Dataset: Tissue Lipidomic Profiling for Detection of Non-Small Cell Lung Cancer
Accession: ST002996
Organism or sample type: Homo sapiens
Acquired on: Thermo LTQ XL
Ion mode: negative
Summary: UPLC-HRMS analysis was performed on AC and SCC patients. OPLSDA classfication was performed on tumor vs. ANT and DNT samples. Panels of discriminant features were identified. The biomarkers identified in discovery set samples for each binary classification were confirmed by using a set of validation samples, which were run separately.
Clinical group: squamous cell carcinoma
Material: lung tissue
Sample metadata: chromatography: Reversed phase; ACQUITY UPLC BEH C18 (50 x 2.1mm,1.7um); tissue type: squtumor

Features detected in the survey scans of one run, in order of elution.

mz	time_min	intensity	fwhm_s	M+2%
776.5402	14.08	1.8e5	8	-
1007.7332	14.08	1.7e5	12	-
423.3272	14.08	7.3e4	42	-
720.6525	14.10	2.5e5	7	-
723.6266	14.10	2.5e5	13	-
738.6613	14.10	2.0e5	13	-
894.6220	14.10	1.5e5	14	-
1034.7527	14.10	1.3e5	22	-
658.5928	14.10	1.1e5	7	-
1186.7396	14.10	7.1e4	28	-
115.0387	14.10	6.5e4	12	-
774.6238	14.12	4.0e5	9	-
950.7245	14.12	1.5e5	8	-
701.5108	14.12	9.1e4	19	-
166.0401	14.12	7.5e4	63	-
160.0142	14.12	6.5e4	9	-
147.0300	14.12	6.4e4	7	-
186.1127	14.12	6.0e4	9	-
204.0295	14.12	5.2e4	10	-
729.6382	14.14	2.0e5	13	-
702.6187	14.14	1.5e5	8	-
248.0575	14.14	8.3e4	97	-
177.0297	14.14	7.8e4	64	-
683.2256	14.14	5.0e4	10	-
924.7133	14.16	4.1e5	7	32
762.5281	14.16	3.8e5	8	-
780.6329	14.16	2.7e5	12	-
848.6718	14.16	2.6e5	6	-
634.6138	14.16	1.3e5	6	-
726.6190	14.16	9.4e4	8	-
135.0551	14.16	8.3e4	100	-
1107.7652	14.16	6.4e4	13	-
861.6542	14.18	1.1e5	13	-
804.6335	14.18	1.0e5	9	-
887.5649	14.18	8.9e4	8	-
753.6376	14.18	8.5e4	8	-
1165.7679	14.18	8.3e4	9	-
700.6022	14.19	5.2e5	7	26
727.6215	14.19	4.6e5	8	-
778.6186	14.19	4.6e5	8	-
